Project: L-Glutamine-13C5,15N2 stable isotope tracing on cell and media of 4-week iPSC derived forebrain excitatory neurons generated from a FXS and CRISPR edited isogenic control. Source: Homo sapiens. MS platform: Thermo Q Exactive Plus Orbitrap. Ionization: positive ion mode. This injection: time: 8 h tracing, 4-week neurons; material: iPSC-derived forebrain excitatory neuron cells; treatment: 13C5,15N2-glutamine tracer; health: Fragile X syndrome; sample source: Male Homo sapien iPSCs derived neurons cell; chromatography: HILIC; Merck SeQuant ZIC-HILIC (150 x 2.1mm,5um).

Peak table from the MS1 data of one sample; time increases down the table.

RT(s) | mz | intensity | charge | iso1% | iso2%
480 | 167.048 | 2.3e5 | - | - | -
481 | 300.119 | 8.1e5 | - | - | -
481 | 129.068 | 3.3e5 | - | - | -
481 | 356.094 | 2.5e5 | - | - | -
483 | 148.043 | 7.3e5 | - | - | -
483 | 526.171 | 6.7e5 | - | - | -
484 | 131.053 | 8.6e5 | - | - | -
484 | 549.210 | 2.8e5 | - | - | -
486 | 101.071 | 4.4e5 | - | - | -
486 | 75.057 | 3.3e5 | - | - | -
486 | 491.189 | 3.0e5 | - | - | -
487 | 154.149 | 9.9e5 | - | - | -
487 | 151.084 | 8.7e5 | - | - | -
487 | 151.078 | 5.7e5 | - | - | -
487 | 392.185 | 4.4e5 | - | - | -
487 | 85.048 | 4.2e5 | - | - | -
487 | 252.144 | 2.5e5 | - | - | -
488 | 93.045 | 9.7e5 | - | - | -
488 | 82.053 | 6.9e5 | - | - | -
488 | 150.074 | 5.8e5 | - | - | -
488 | 85.042 | 5.5e5 | - | - | -
488 | 90.063 | 4.9e5 | - | - | -
488 | 91.060 | 4.5e5 | - | - | -
488 | 86.052 | 4.5e5 | - | - | -
488 | 150.080 | 4.4e5 | - | - | -
490 | 150.087 | 9.2e5 | - | - | -
490 | 171.077 | 6.7e5 | - | - | -
490 | 375.196 | 6.5e5 | - | - | -
490 | 307.167 | 5.5e5 | - | - | -
490 | 106.082 | 5.3e5 | - | - | -
490 | 364.118 | 5.2e5 | - | - | -
490 | 133.054 | 5.0e5 | - | - | -
490 | 178.088 | 3.4e5 | - | - | -
490 | 87.049 | 3.2e5 | - | - | -
490 | 329.147 | 2.2e5 | - | - | -
491 | 136.082 | 7.8e5 | - | - | -
491 | 111.044 | 7.2e5 | - | - | -
491 | 152.087 | 6.2e5 | - | - | -
491 | 118.053 | 5.6e5 | - | - | -
491 | 269.106 | 5.3e5 | - | - | -
491 | 112.071 | 3.6e5 | - | - | -
491 | 217.083 | 3.4e5 | - | - | -
491 | 134.064 | 3.0e5 | - | - | -
493 | 136.052 | 7.7e5 | - | - | -
493 | 75.058 | 4.8e5 | - | - | -
493 | 83.050 | 4.1e5 | - | - | -
493 | 345.114 | 3.4e5 | - | - | -
493 | 100.030 | 3.3e5 | - | - | -
493 | 160.076 | 3.2e5 | - | - | -
493 | 127.052 | 2.7e5 | - | - | -
494 | 154.150 | 7.1e5 | - | - | -
494 | 109.094 | 6.6e5 | - | - | -
494 | 162.079 | 6.3e5 | - | - | -
494 | 136.116 | 6.1e5 | - | - | -
494 | 106.075 | 3.5e5 | - | - | -
494 | 149.083 | 3.0e5 | - | - | -
494 | 435.195 | 2.5e5 | - | - | -
494 | 280.106 | 2.0e5 | - | - | -
495 | 194.085 | 3.1e5 | - | - | -
497 | 89.059 | 6.3e5 | - | - | -
497 | 175.066 | 5.0e5 | - | - | -
497 | 132.115 | 4.7e5 | - | - | -
497 | 482.217 | 3.5e5 | - | - | -
497 | 306.059 | 2.9e5 | - | - | -
498 | 381.079 | 9.4e5 | - | - | -
498 | 351.118 | 5.2e5 | - | - | -
498 | 329.149 | 4.3e5 | - | - | -
498 | 232.065 | 2.0e5 | - | - | -
498 | 526.180 | 1.9e5 | - | - | -
498 | 178.074 | 1.3e5 | - | - | -
500 | 576.193 | 6.3e5 | - | - | -
500 | 351.131 | 2.3e5 | - | - | -
500 | 262.108 | 1.3e5 | - | - | -
501 | 373.113 | 2.9e5 | - | - | -
501 | 90.055 | 1.5e5 | - | - | -
501 | 216.049 | 1.1e5 | - | - | -
501 | 253.023 | 1.0e5 | - | - | -
503 | 340.111 | 4.8e5 | - | - | -
503 | 277.151 | 4.2e5 | - | - | -
503 | 131.124 | 2.7e5 | - | - | -
503 | 214.025 | 2.3e5 | - | - | -
503 | 289.079 | 2.2e5 | - | - | -
503 | 252.144 | 1.9e5 | - | - | -
503 | 409.139 | 1.8e5 | - | - | -
503 | 367.096 | 1.4e5 | - | - | -
503 | 548.175 | 9.7e4 | - | - | -
504 | 100.113 | 9.3e5 | - | - | -
504 | 105.063 | 1.8e5 | - | - | -
504 | 165.051 | 1.2e5 | - | - | -
504 | 209.033 | 1.1e5 | - | - | -
505 | 96.081 | 7.2e5 | - | - | -
505 | 200.041 | 2.3e5 | - | - | -
505 | 194.033 | 2.0e5 | - | - | -
505 | 128.954 | 1.6e5 | - | - | -
505 | 87.100 | 1.1e5 | - | - | -
507 | 161.092 | 1.0e5 | - | - | -
507 | 184.079 | 8.4e4 | - | - | -
507 | 108.081 | 7.5e4 | - | - | -
507 | 142.098 | 6.9e4 | - | - | -
508 | 87.045 | 1.6e5 | - | - | -
508 | 367.066 | 9.9e4 | - | - | -
508 | 582.273 | 9.4e4 | - | - | -
508 | 240.109 | 8.5e4 | - | - | -
508 | 201.160 | 7.3e4 | - | - | -
510 | 203.114 | 6.4e5 | - | - | -
510 | 107.061 | 2.5e5 | - | - | -
510 | 180.062 | 1.9e5 | - | - | -
510 | 281.099 | 1.6e5 | - | - | -
510 | 303.081 | 1.4e5 | - | - | -
510 | 325.076 | 1.2e5 | - | - | -
510 | 186.124 | 1.1e5 | - | - | -
510 | 296.070 | 7.2e4 | - | - | -
510 | 380.095 | 6.6e4 | - | - | -
510 | 126.128 | 5.8e4 | - | - | -
510 | 417.377 | 5.8e4 | - | - | -
511 | 261.088 | 3.3e5 | - | - | -
511 | 110.068 | 1.4e5 | - | - | -
511 | 184.027 | 1.4e5 | - | - | -
511 | 277.062 | 1.2e5 | - | - | -
511 | 280.139 | 9.3e4 | - | - | -
511 | 430.106 | 7.8e4 | - | - | -
513 | 231.134 | 1.9e5 | - | - | -
513 | 271.126 | 1.8e5 | - | - | -
513 | 214.067 | 1.7e5 | - | - | -
513 | 117.066 | 1.6e5 | - | - | -
513 | 244.078 | 1.4e5 | - | - | -
513 | 275.104 | 1.1e5 | - | - | -
513 | 330.119 | 1.1e5 | - | - | -
513 | 155.107 | 6.1e4 | - | - | -
514 | 153.077 | 6.6e5 | - | - | -
514 | 233.062 | 4.8e5 | 1 | 11 | 20
514 | 266.123 | 3.4e5 | - | - | -
514 | 203.052 | 2.2e5 | - | - | -
514 | 338.105 | 2.2e5 | - | - | -
514 | 115.089 | 2.1e5 | - | - | -
514 | 213.123 | 2.0e5 | - | - | -
514 | 290.066 | 1.8e5 | - | - | -
514 | 210.072 | 1.8e5 | - | - | -
514 | 212.005 | 1.7e5 | - | - | -
514 | 269.023 | 1.7e5 | - | - | -
514 | 148.061 | 1.5e5 | - | - | -
514 | 317.039 | 1.0e5 | - | - | -
514 | 260.055 | 1.0e5 | - | - | -
514 | 171.088 | 9.1e4 | - | - | -
514 | 248.113 | 7.7e4 | - | - | -
514 | 270.137 | 7.3e4 | - | - | -
514 | 405.200 | 7.0e4 | - | - | -
514 | 361.101 | 6.6e4 | - | - | -
514 | 286.310 | 5.8e4 | - | - | -
514 | 283.089 | 5.5e4 | - | - | -
514 | 456.189 | 5.1e4 | - | - | -
514 | 341.123 | 4.8e4 | - | - | -
515 | 88.040 | 8.5e5 | - | - | -
515 | 249.145 | 6.6e5 | 1 | 15 | -
515 | 255.044 | 3.8e5 | - | - | -
515 | 277.038 | 2.9e5 | - | - | -
515 | 156.091 | 2.5e5 | - | - | -
515 | 367.165 | 2.3e5 | - | - | -
515 | 156.086 | 1.8e5 | - | - | -
515 | 271.021 | 1.8e5 | - | - | -
515 | 382.068 | 1.8e5 | - | - | -
515 | 274.088 | 1.6e5 | - | - | -
515 | 82.053 | 1.4e5 | - | - | -
515 | 132.066 | 1.3e5 | - | - | -
515 | 377.185 | 1.2e5 | - | - | -
515 | 134.071 | 1.2e5 | - | - | -
515 | 140.043 | 1.1e5 | - | - | -
515 | 84.064 | 1.1e5 | - | - | -
515 | 170.081 | 1.0e5 | - | - | -
515 | 600.283 | 9.2e4 | - | - | -
515 | 575.266 | 8.9e4 | - | - | -
515 | 404.063 | 8.8e4 | - | - | -
515 | 95.086 | 8.4e4 | - | - | -
515 | 226.050 | 7.4e4 | - | - | -
515 | 119.059 | 7.4e4 | - | - | -
515 | 213.094 | 6.1e4 | - | - | -
517 | 175.108 | 2.0e5 | - | - | -
517 | 111.069 | 2.0e5 | - | - | -
517 | 252.049 | 1.9e5 | - | - | -
517 | 156.065 | 1.7e5 | - | - | -
517 | 299.037 | 1.3e5 | - | - | -
517 | 110.057 | 1.0e5 | - | - | -
517 | 101.035 | 9.7e4 | - | - | -
517 | 360.086 | 8.0e4 | - | - | -
517 | 492.130 | 7.2e4 | - | - | -
517 | 325.113 | 6.3e4 | - | - | -
517 | 270.148 | 6.3e4 | - | - | -
517 | 107.047 | 5.9e4 | - | - | -
517 | 110.080 | 5.1e4 | - | - | -
517 | 197.041 | 5.0e4 | - | - | -
518 | 168.066 | 2.7e5 | - | - | -
518 | 455.186 | 2.2e5 | - | - | -
518 | 445.165 | 1.9e5 | - | - | -
518 | 305.145 | 1.3e5 | - | - | -
518 | 156.057 | 1.2e5 | - | - | -
518 | 271.143 | 1.0e5 | - | - | -
518 | 170.129 | 8.0e4 | - | - | -
518 | 101.060 | 7.1e4 | - | - | -
520 | 87.092 | 8.4e5 | - | - | -
520 | 260.074 | 7.4e5 | 1 | 9 | -
520 | 206.055 | 6.1e5 | - | - | -
520 | 165.988 | 1.1e5 | - | - | -
520 | 258.984 | 9.2e4 | - | - | -
520 | 169.046 | 7.4e4 | - | - | -
520 | 222.029 | 6.1e4 | - | - | -
521 | 422.127 | 3.5e5 | 1 | 15 | -
521 | 198.085 | 3.0e5 | - | - | -
521 | 262.051 | 1.7e5 | - | - | -
521 | 284.033 | 9.1e4 | - | - | -
523 | 139.123 | 1.0e6 | - | - | -
523 | 150.055 | 3.7e5 | - | - | -
523 | 238.092 | 2.5e5 | - | - | -
523 | 148.133 | 1.2e5 | - | - | -
523 | 259.140 | 1.1e5 | - | - | -
523 | 202.108 | 7.3e4 | - | - | -
523 | 367.121 | 6.5e4 | - | - | -
523 | 129.139 | 4.5e4 | - | - | -
524 | 162.076 | 5.4e5 | - | - | -
524 | 159.076 | 2.8e5 | - | - | -
524 | 176.103 | 2.5e5 | - | - | -
524 | 202.071 | 1.7e5 | - | - | -
524 | 282.056 | 1.0e5 | - | - | -
524 | 209.038 | 8.7e4 | - | - | -
524 | 214.059 | 6.6e4 | - | - | -
524 | 281.164 | 6.4e4 | - | - | -
524 | 81.071 | 5.5e4 | - | - | -
524 | 168.012 | 5.4e4 | - | - | -
524 | 154.134 | 4.7e4 | - | - | -
526 | 87.092 | 8.5e5 | - | - | -
526 | 471.219 | 7.2e5 | 1 | 23 | -
526 | 493.201 | 4.7e5 | 1 | 25 | -
526 | 294.155 | 1.4e5 | - | - | -
526 | 500.175 | 1.2e5 | - | - | -
526 | 355.011 | 8.5e4 | - | - | -
526 | 339.102 | 8.5e4 | - | - | -
526 | 453.207 | 7.5e4 | - | - | -
526 | 182.022 | 7.3e4 | - | - | -
527 | 478.193 | 1.5e5 | - | - | -
527 | 417.377 | 8.4e4 | - | - | -
527 | 138.058 | 7.0e4 | - | - | -
528 | 139.018 | 6.1e5 | - | - | -
530 | 133.076 | 7.1e4 | - | - | -
530 | 132.056 | 5.5e4 | - | - | -
530 | 75.094 | 5.1e4 | - | - | -
530 | 160.116 | 4.9e4 | - | - | -
531 | 375.143 | 1.7e5 | - | - | -
531 | 165.051 | 1.0e5 | - | - | -
531 | 251.989 | 4.9e4 | - | - | -
531 | 214.144 | 4.6e4 | - | - | -
533 | 597.248 | 5.3e4 | - | - | -
533 | 142.142 | 4.9e4 | - | - | -
533 | 179.118 | 4.6e4 | - | - | -
534 | 154.990 | 5.9e4 | - | - | -
534 | 219.073 | 5.2e4 | - | - | -
534 | 286.238 | 4.5e4 | - | - | -
536 | 387.087 | 8.8e4 | - | - | -
536 | 206.067 | 6.3e4 | - | - | -
536 | 226.180 | 4.7e4 | - | - | -
537 | 450.019 | 2.8e5 | - | - | -
537 | 472.001 | 9.7e4 | - | - | -
537 | 197.009 | 6.7e4 | - | - | -
537 | 195.113 | 6.6e4 | - | - | -
537 | 267.045 | 5.2e4 | - | - | -
537 | 164.029 | 4.1e4 | - | - | -
539 | 139.123 | 9.5e5 | - | - | -
539 | 428.037 | 9.1e5 | 1 | 14 | -
539 | 87.092 | 8.3e5 | 1 | 7 | -
539 | 283.130 | 4.7e5 | 1 | 12 | -
539 | 289.144 | 2.4e5 | - | - | -
539 | 311.126 | 9.2e4 | - | - | -
539 | 475.099 | 8.3e4 | - | - | -
539 | 114.105 | 6.0e4 | - | - | -
539 | 218.039 | 5.7e4 | - | - | -
539 | 275.160 | 5.3e4 | - | - | -
539 | 202.922 | 5.2e4 | - | - | -
539 | 200.165 | 5.2e4 | - | - | -
539 | 221.075 | 3.8e4 | - | - | -
540 | 277.151 | 9.3e5 | 1 | 11 | -
540 | 146.154 | 7.5e4 | - | - | -
540 | 186.961 | 6.3e4 | - | - | -
540 | 74.099 | 5.7e4 | - | - | -
540 | 286.311 | 4.8e4 | - | - | -
540 | 186.149 | 4.0e4 | - | - | -
541 | 172.072 | 2.9e5 | - | - | -
541 | 89.108 | 2.4e5 | - | - | -
541 | 305.112 | 1.2e5 | - | - | -
541 | 87.056 | 7.9e4 | - | - | -
541 | 300.645 | 5.8e4 | - | - | -
543 | 156.072 | 1.1e5 | - | - | -
543 | 280.049 | 7.4e4 | - | - | -
543 | 168.113 | 7.1e4 | - | - | -
543 | 311.269 | 5.2e4 | - | - | -
543 | 168.069 | 4.9e4 | - | - | -
544 | 298.053 | 1.6e5 | - | - | -
544 | 708.511 | 8.1e4 | - | - | -
544 | 333.166 | 7.1e4 | - | - | -
544 | 204.087 | 5.5e4 | - | - | -
544 | 135.092 | 5.2e4 | - | - | -
544 | 240.181 | 4.3e4 | - | - | -
544 | 185.184 | 4.2e4 | - | - | -
546 | 418.111 | 1.3e5 | - | - | -
546 | 141.051 | 9.4e4 | - | - | -
546 | 106.053 | 7.0e4 | - | - | -
546 | 320.035 | 6.5e4 | - | - | -
546 | 331.003 | 6.4e4 | - | - | -
546 | 191.093 | 4.2e4 | - | - | -
547 | 192.033 | 8.8e5 | 1 | 7 | -
547 | 586.214 | 5.6e4 | - | - | -
547 | 152.107 | 5.2e4 | - | - | -
547 | 311.959 | 4.9e4 | - | - | -
547 | 239.128 | 4.6e4 | - | - | -
547 | 182.118 | 4.6e4 | - | - | -
547 | 403.022 | 4.5e4 | - | - | -
547 | 196.133 | 3.7e4 | - | - | -
549 | 139.123 | 1.0e6 | - | - | -
549 | 100.113 | 1.0e6 | - | - | -
549 | 146.027 | 4.3e5 | - | - | -
549 | 235.996 | 3.5e5 | - | - | -
549 | 257.978 | 1.3e5 | - | - | -
549 | 388.181 | 1.3e5 | - | - | -
549 | 360.150 | 1.0e5 | - | - | -
549 | 160.181 | 7.3e4 | - | - | -
549 | 277.011 | 7.1e4 | - | - | -
549 | 143.118 | 6.6e4 | - | - | -
549 | 288.979 | 6.4e4 | - | - | -
549 | 153.066 | 6.3e4 | - | - | -
549 | 154.123 | 6.2e4 | - | - | -
549 | 231.134 | 5.9e4 | - | - | -
549 | 251.970 | 5.8e4 | - | - | -
549 | 172.112 | 4.7e4 | - | - | -
549 | 280.162 | 4.5e4 | - | - | -
550 | 228.171 | 7.4e4 | - | - | -
550 | 269.211 | 7.0e4 | - | - | -
550 | 281.164 | 6.6e4 | - | - | -
550 | 200.128 | 5.2e4 | - | - | -
550 | 275.976 | 4.9e4 | - | - | -
550 | 398.232 | 4.6e4 | - | - | -
552 | 289.977 | 1.3e5 | - | - | -
552 | 439.975 | 6.7e4 | - | - | -
552 | 130.123 | 6.7e4 | - | - | -
552 | 126.103 | 5.9e4 | - | - | -
552 | 183.113 | 5.4e4 | - | - | -
552 | 290.269 | 5.2e4 | - | - | -
553 | 104.071 | 6.2e5 | - | - | -
553 | 89.055 | 4.9e5 | - | - | -
553 | 296.055 | 8.1e4 | - | - | -
553 | 577.196 | 7.1e4 | - | - | -
553 | 198.128 | 6.1e4 | - | - | -
553 | 320.005 | 6.0e4 | - | - | -
553 | 212.085 | 5.1e4 | - | - | -
553 | 181.109 | 5.1e4 | - | - | -
553 | 108.045 | 3.9e4 | - | - | -
554 | 306.977 | 1.7e5 | - | - | -
554 | 285.021 | 1.6e5 | - | - | -
554 | 278.987 | 1.5e5 | - | - | -
554 | 156.084 | 1.1e5 | - | - | -
554 | 265.009 | 8.4e4 | - | - | -
554 | 411.197 | 8.2e4 | - | - | -
554 | 100.022 | 6.5e4 | - | - | -
554 | 194.028 | 4.6e4 | - | - | -
554 | 187.144 | 4.5e4 | - | - | -
554 | 129.139 | 4.4e4 | - | - | -
556 | 284.995 | 5.9e5 | - | - | -
556 | 249.045 | 2.6e5 | - | - | -
556 | 326.009 | 1.6e5 | - | - | -
556 | 304.027 | 1.6e5 | - | - | -
556 | 300.969 | 9.0e4 | - | - | -
556 | 367.164 | 7.8e4 | - | - | -
556 | 271.027 | 7.6e4 | - | - | -
556 | 111.057 | 5.9e4 | - | - | -
556 | 324.975 | 5.7e4 | - | - | -
556 | 176.092 | 5.6e4 | - | - | -
557 | 215.114 | 3.4e5 | - | - | -
557 | 259.191 | 5.7e4 | - | - | -
557 | 286.991 | 5.0e4 | - | - | -
557 | 328.296 | 4.7e4 | - | - | -
557 | 163.087 | 4.6e4 | - | - | -
559 | 232.140 | 9.2e4 | - | - | -
559 | 197.129 | 8.0e4 | - | - | -
559 | 164.093 | 6.2e4 | - | - | -
559 | 128.144 | 6.1e4 | - | - | -
559 | 111.069 | 5.4e4 | - | - | -
559 | 81.070 | 5.2e4 | - | - | -
559 | 300.119 | 4.9e4 | - | - | -
559 | 122.060 | 4.8e4 | - | - | -
560 | 96.081 | 8.9e5 | - | - | -
560 | 75.094 | 7.1e4 | - | - | -
560 | 184.108 | 5.9e4 | - | - | -
560 | 433.179 | 5.8e4 | - | - | -
562 | 100.113 | 1.0e6 | - | - | -
562 | 87.092 | 9.7e5 | - | - | -
562 | 98.097 | 4.3e5 | - | - | -
562 | 353.192 | 1.1e5 | - | - | -
562 | 280.169 | 1.1e5 | - | - | -
562 | 142.027 | 1.0e5 | - | - | -
562 | 74.099 | 8.3e4 | - | - | -
562 | 214.144 | 4.9e4 | - | - | -
562 | 212.106 | 4.6e4 | - | - | -
563 | 211.105 | 6.2e5 | 1 | 9 | -
563 | 273.144 | 2.7e5 | - | - | -
